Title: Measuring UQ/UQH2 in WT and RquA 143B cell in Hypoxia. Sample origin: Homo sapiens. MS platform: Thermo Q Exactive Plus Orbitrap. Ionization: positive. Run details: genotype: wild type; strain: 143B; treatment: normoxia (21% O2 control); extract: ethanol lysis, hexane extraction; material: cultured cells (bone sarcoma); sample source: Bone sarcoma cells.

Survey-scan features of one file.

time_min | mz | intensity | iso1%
0.78 | 823.622 | 6.9e4 | -
0.78 | 615.817 | 5.3e4 | -
0.79 | 724.784 | 1.4e5 | -
0.79 | 792.771 | 9.5e4 | -
0.79 | 752.781 | 9.0e4 | -
0.79 | 726.783 | 8.3e4 | -
0.79 | 803.789 | 7.6e4 | -
0.79 | 794.779 | 6.4e4 | -
0.79 | 998.752 | 5.5e4 | -
0.79 | 600.833 | 1.7e5 | -
0.79 | 766.759 | 1.1e5 | -
0.79 | 658.792 | 8.5e4 | -
0.79 | 926.507 | 7.7e4 | -
0.79 | 936.505 | 7.4e4 | -
0.79 | 931.518 | 6.5e4 | -
0.79 | 674.770 | 5.1e4 | -
0.79 | 834.750 | 1.0e5 | -
0.79 | 970.727 | 9.8e4 | -
0.79 | 906.538 | 6.6e4 | -
0.79 | 947.508 | 5.0e4 | -
0.79 | 878.741 | 5.0e4 | -
0.80 | 817.585 | 8.3e4 | -
0.80 | 808.716 | 8.3e4 | -
0.80 | 885.533 | 7.2e4 | -
0.80 | 880.525 | 5.9e4 | -
0.80 | 850.691 | 5.5e4 | -
0.80 | 946.729 | 4.7e4 | -
0.80 | 616.806 | 1.1e5 | -
0.80 | 976.487 | 1.1e5 | -
0.80 | 744.763 | 5.6e4 | -
0.80 | 948.728 | 5.1e4 | -
0.80 | 944.726 | 4.7e4 | -
0.80 | 902.737 | 1.0e5 | -
0.80 | 684.795 | 1.0e5 | -
0.80 | 676.776 | 7.5e4 | -
0.80 | 962.513 | 7.3e4 | -
0.80 | 886.556 | 4.4e4 | -
0.80 | 698.774 | 1.5e5 | -
0.80 | 909.527 | 1.3e5 | -
0.80 | 672.770 | 9.6e4 | -
0.80 | 604.783 | 9.4e4 | -
0.80 | 608.791 | 8.4e4 | -
0.80 | 740.749 | 7.7e4 | -
0.80 | 714.738 | 6.7e4 | -
0.80 | 876.729 | 6.3e4 | -
0.80 | 632.781 | 6.0e4 | -
0.80 | 674.765 | 6.0e4 | -
0.80 | 994.583 | 5.8e4 | -
0.80 | 918.707 | 5.3e4 | -
0.80 | 948.516 | 4.4e4 | -
0.80 | 908.509 | 1.9e5 | -
0.80 | 630.786 | 1.7e5 | -
0.80 | 894.533 | 1.1e5 | -
0.80 | 802.558 | 8.9e4 | -
0.80 | 858.608 | 7.9e4 | -
0.80 | 828.556 | 5.1e4 | -
0.80 | 688.742 | 4.8e4 | -
0.80 | 977.506 | 4.8e4 | -
0.81 | 646.758 | 7.9e4 | -
0.81 | 803.559 | 7.8e4 | -
0.81 | 869.528 | 7.0e4 | -
0.81 | 921.534 | 5.5e4 | -
0.81 | 884.498 | 6.2e4 | -
0.81 | 620.756 | 5.5e4 | -
0.81 | 895.532 | 4.6e4 | -
0.81 | 936.511 | 8.9e4 | 46
0.81 | 844.507 | 6.1e4 | -
0.82 | 949.546 | 1.6e5 | -
0.82 | 950.489 | 1.3e5 | 55
0.82 | 924.485 | 8.6e4 | -
0.82 | 910.514 | 8.4e4 | -
0.82 | 858.618 | 6.4e4 | -
0.82 | 817.573 | 4.9e4 | -
0.82 | 784.064 | 4.9e4 | -
0.82 | 992.471 | 4.4e4 | -
0.82 | 856.656 | 1.9e5 | -
0.82 | 848.552 | 1.6e5 | 53
0.82 | 835.659 | 1.4e5 | -
0.82 | 842.498 | 1.1e5 | -
0.82 | 833.570 | 1.1e5 | -
0.82 | 857.497 | 8.9e4 | -
0.82 | 804.571 | 8.4e4 | -
0.82 | 874.570 | 6.4e4 | -
0.82 | 926.489 | 5.9e4 | -
0.82 | 933.560 | 5.0e4 | -
0.82 | 856.497 | 1.5e5 | 51
0.82 | 925.504 | 7.1e4 | -
0.82 | 908.681 | 4.9e4 | -
0.82 | 791.056 | 8.6e4 | 36
0.82 | 952.500 | 5.1e4 | -
0.82 | 872.482 | 4.5e4 | -
0.82 | 845.530 | 4.4e4 | -
0.82 | 857.661 | 1.1e5 | -
0.82 | 854.661 | 8.5e4 | -
0.83 | 807.556 | 8.5e4 | -
0.83 | 880.670 | 6.5e4 | -
0.83 | 887.550 | 6.0e4 | -
0.83 | 804.059 | 5.5e4 | -
0.83 | 901.510 | 5.3e4 | -
0.83 | 613.612 | 1.8e5 | -
0.83 | 610.594 | 1.0e5 | 45
0.83 | 889.546 | 5.3e4 | -
0.83 | 776.068 | 4.9e4 | -
0.83 | 615.626 | 4.5e4 | -
0.83 | 886.514 | 6.8e4 | -
0.84 | 801.549 | 1.9e5 | -
0.84 | 862.488 | 1.4e5 | -
0.84 | 844.518 | 1.3e5 | -
0.84 | 605.541 | 8.3e4 | -
0.84 | 680.487 | 6.9e4 | -
0.84 | 863.667 | 4.9e4 | -
0.84 | 904.584 | 6.0e4 | -
0.84 | 928.491 | 5.6e4 | -
0.84 | 873.642 | 4.5e4 | -
0.84 | 755.554 | 7.5e4 | -
0.84 | 853.499 | 4.6e4 | -
0.85 | 819.612 | 1.3e5 | -
0.85 | 700.529 | 1.0e5 | -
0.85 | 786.297 | 7.9e4 | -
0.85 | 868.530 | 6.3e4 | -
0.85 | 761.361 | 1.0e5 | -
0.85 | 863.499 | 7.2e4 | -
0.85 | 775.044 | 6.0e4 | -
0.85 | 888.539 | 5.3e4 | -
0.85 | 843.571 | 4.9e4 | -
0.85 | 842.586 | 1.4e5 | -
0.85 | 845.513 | 1.1e5 | -
0.85 | 705.535 | 8.2e4 | -
0.85 | 708.555 | 6.8e4 | -
0.85 | 849.551 | 4.5e4 | -
0.85 | 791.571 | 9.6e4 | -
0.85 | 760.956 | 8.1e4 | -
0.86 | 835.658 | 1.2e5 | -
0.86 | 801.657 | 1.1e5 | -
0.86 | 851.499 | 6.6e4 | -
0.86 | 734.356 | 6.7e4 | -
0.86 | 909.550 | 4.4e4 | -
0.86 | 782.057 | 4.3e4 | -
0.86 | 728.544 | 8.5e4 | -
0.86 | 735.476 | 5.9e4 | -
0.86 | 887.547 | 9.5e4 | -
0.86 | 605.550 | 8.2e4 | -
0.87 | 717.560 | 4.9e4 | -
0.87 | 790.579 | 1.3e5 | -
0.87 | 817.457 | 1.2e5 | -
0.87 | 876.546 | 7.3e4 | -
0.87 | 632.637 | 6.7e4 | -
0.87 | 601.522 | 5.6e4 | -
0.88 | 918.528 | 5.2e4 | -
0.88 | 878.514 | 4.9e4 | -
0.88 | 855.554 | 4.3e4 | -
0.88 | 614.621 | 1.3e5 | -
0.88 | 854.537 | 8.3e4 | -
0.88 | 853.485 | 5.5e4 | -
0.88 | 655.420 | 5.4e4 | -
0.88 | 804.557 | 6.0e4 | -
0.88 | 628.536 | 6.0e4 | -
0.88 | 794.061 | 6.0e4 | 66
0.88 | 724.522 | 1.9e5 | 58
0.88 | 847.531 | 8.0e4 | -
0.88 | 717.562 | 6.0e4 | -
0.88 | 702.541 | 5.7e4 | -
0.88 | 652.542 | 4.5e4 | -
0.89 | 844.532 | 1.4e5 | 56
0.89 | 705.538 | 1.4e5 | -
0.89 | 786.369 | 1.2e5 | -
0.89 | 852.493 | 9.0e4 | -
0.89 | 772.076 | 9.0e4 | -
0.89 | 728.545 | 9.0e4 | -
0.89 | 755.533 | 8.5e4 | -
0.89 | 830.550 | 8.1e4 | -
0.89 | 854.544 | 7.6e4 | -
0.89 | 783.063 | 6.3e4 | -
0.89 | 765.577 | 5.7e4 | -
0.89 | 781.050 | 1.1e5 | -
0.89 | 802.064 | 5.2e4 | -
0.89 | 846.517 | 1.2e5 | -
0.89 | 887.547 | 9.6e4 | -
0.89 | 807.594 | 8.3e4 | -
0.89 | 775.036 | 8.0e4 | -
0.89 | 902.528 | 5.0e4 | -
0.89 | 863.517 | 4.9e4 | -
0.89 | 850.491 | 1.7e5 | -
0.89 | 835.620 | 1.2e5 | -
0.89 | 791.569 | 1.1e5 | -
0.89 | 741.556 | 8.5e4 | -
0.89 | 651.535 | 8.2e4 | -
0.89 | 768.048 | 7.7e4 | -
0.89 | 877.518 | 5.4e4 | -
0.89 | 636.500 | 4.5e4 | -
0.89 | 738.543 | 1.7e5 | -
0.89 | 801.049 | 1.3e5 | -
0.89 | 701.529 | 5.4e4 | -
0.90 | 705.581 | 9.6e4 | -
0.90 | 802.597 | 5.3e4 | -
0.90 | 851.475 | 8.5e4 | -
0.90 | 701.408 | 5.0e4 | -
0.90 | 807.583 | 9.9e4 | -
0.90 | 679.511 | 6.7e4 | -
0.90 | 870.551 | 5.5e4 | -
